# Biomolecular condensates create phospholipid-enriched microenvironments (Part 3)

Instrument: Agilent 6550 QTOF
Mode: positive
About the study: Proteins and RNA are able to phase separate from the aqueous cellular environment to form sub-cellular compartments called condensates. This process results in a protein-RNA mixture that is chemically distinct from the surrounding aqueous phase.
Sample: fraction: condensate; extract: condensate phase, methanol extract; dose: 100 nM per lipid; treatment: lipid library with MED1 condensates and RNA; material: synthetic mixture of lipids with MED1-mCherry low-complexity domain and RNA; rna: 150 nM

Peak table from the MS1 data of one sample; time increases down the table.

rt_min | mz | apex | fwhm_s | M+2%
22.86 | 513.945 | 1.6e4 | 127 | -
22.97 | 306.129 | 2.6e4 | 321 | -
23.00 | 353.239 | 2.9e4 | 324 | -
23.02 | 255.122 | 1.9e4 | 351 | -
23.04 | 327.204 | 1.3e4 | 16 | -
23.05 | 267.158 | 1.3e4 | 33 | -
23.12 | 239.163 | 2.0e4 | 102 | -
23.12 | 279.195 | 1.9e4 | 89 | -
23.14 | 399.248 | 2.3e4 | 357 | -
23.19 | 318.938 | 3.9e4 | 168 | -
23.19 | 327.998 | 3.0e4 | 143 | -
23.20 | 236.005 | 1.7e4 | 91 | -
23.25 | 171.133 | 1.5e4 | 87 | -
23.27 | 312.986 | 2.8e4 | 150 | -
23.27 | 357.990 | 1.7e4 | 171 | -
23.30 | 328.212 | 1.4e4 | 58 | -
23.38 | 279.192 | 1.9e4 | 29 | -
23.48 | 162.098 | 1.5e4 | 17 | -
23.53 | 239.161 | 2.0e4 | 37 | -
23.53 | 155.069 | 1.6e4 | 64 | -
23.77 | 310.121 | 2.7e4 | 305 | -
23.77 | 513.944 | 1.4e4 | 13 | -
23.86 | 239.162 | 2.1e4 | 16 | -
24.16 | 249.107 | 3.8e4 | 143 | -
24.26 | 141.089 | 1.5e4 | 20 | -
24.36 | 323.184 | 1.2e4 | 9 | -
24.41 | 236.094 | 1.3e4 | 69 | -
24.59 | 163.037 | 1.4e4 | 63 | -
24.61 | 295.102 | 2.9e4 | 91 | -
24.71 | 220.140 | 1.1e4 | 7 | -
24.94 | 236.004 | 8.6e3 | 14 | -
24.97 | 269.138 | 2.2e4 | 412 | -
24.97 | 352.154 | 1.2e4 | 67 | -
25.05 | 239.126 | 1.1e4 | 14 | -
25.09 | 107.047 | 1.2e4 | 45 | -
25.09 | 191.105 | 9.6e3 | 22 | -
25.09 | 175.110 | 7.9e3 | 20 | -
25.11 | 238.142 | 4.0e4 | 141 | -
25.11 | 282.277 | 1.0e4 | 34 | -
25.11 | 179.069 | 8.6e3 | 18 | -
25.11 | 171.101 | 7.4e3 | 19 | -
25.12 | 141.089 | 1.5e4 | 55 | -
25.14 | 149.022 | 3.3e4 | 375 | -
25.14 | 285.169 | 1.1e4 | 37 | -
25.15 | 358.222 | 8.3e3 | 51 | -
25.15 | 240.960 | 6.9e3 | 11 | -
25.17 | 115.037 | 2.4e4 | 149 | -
25.17 | 227.199 | 1.3e4 | 37 | -
25.17 | 253.175 | 7.4e3 | 28 | -
25.19 | 204.112 | 1.8e4 | 90 | -
25.19 | 313.194 | 1.3e4 | 20 | -
25.19 | 223.123 | 8.7e3 | 21 | -
25.20 | 163.073 | 1.1e4 | 31 | -
25.20 | 219.103 | 7.8e3 | 9 | -
25.20 | 170.090 | 6.4e3 | 20 | -
25.25 | 241.214 | 1.2e4 | 44 | -
25.25 | 153.086 | 1.0e4 | 9 | -
25.27 | 296.217 | 2.3e4 | 166 | -
25.27 | 255.230 | 1.4e4 | 73 | -
25.27 | 205.157 | 9.2e3 | 19 | -
25.27 | 270.172 | 5.4e3 | 29 | -
25.29 | 165.089 | 2.8e4 | 154 | -
25.29 | 213.147 | 1.2e4 | 42 | -
25.29 | 239.125 | 1.2e4 | 4 | -
25.29 | 95.084 | 7.0e3 | 9 | -
25.29 | 258.174 | 6.5e3 | 13 | -
25.29 | 297.226 | 5.9e3 | 8 | -
25.30 | 219.168 | 1.2e4 | 9 | -
25.30 | 259.197 | 1.2e4 | 40 | -
25.30 | 239.197 | 6.7e3 | 13 | -
25.30 | 173.087 | 6.0e3 | 4 | -
25.30 | 211.165 | 6.0e3 | 11 | -
25.30 | 313.143 | 5.5e3 | 6 | -
25.32 | 239.160 | 2.7e4 | 84 | -
25.32 | 279.191 | 2.3e4 | 109 | -
25.32 | 331.186 | 1.3e4 | 44 | -
25.32 | 291.263 | 1.3e4 | 60 | -
25.32 | 209.079 | 1.2e4 | 23 | -
25.32 | 351.079 | 9.3e3 | 11 | -
25.32 | 121.050 | 8.0e3 | 17 | -
25.32 | 267.229 | 7.5e3 | 44 | -
25.34 | 227.158 | 1.3e4 | 55 | -
25.34 | 303.197 | 1.1e4 | 40 | -
25.34 | 317.170 | 7.0e3 | 23 | -
25.34 | 275.255 | 6.7e3 | 41 | -
25.34 | 255.192 | 5.3e3 | 26 | -
25.34 | 332.102 | 5.0e3 | 11 | -
25.35 | 279.187 | 2.2e4 | 9 | -
25.35 | 224.125 | 2.0e4 | 19 | -
25.35 | 174.073 | 1.8e4 | 18 | -
25.35 | 213.144 | 1.3e4 | 11 | -
25.35 | 285.167 | 1.2e4 | 17 | -
25.35 | 214.085 | 1.0e4 | 9 | -
25.35 | 175.107 | 8.4e3 | 11 | -
25.35 | 265.211 | 7.0e3 | 22 | -
25.35 | 279.228 | 6.8e3 | 43 | -
25.35 | 281.247 | 6.7e3 | 40 | -
25.35 | 254.144 | 6.2e3 | 20 | -
25.35 | 268.223 | 5.8e3 | 9 | -
25.35 | 109.064 | 5.4e3 | 33 | -
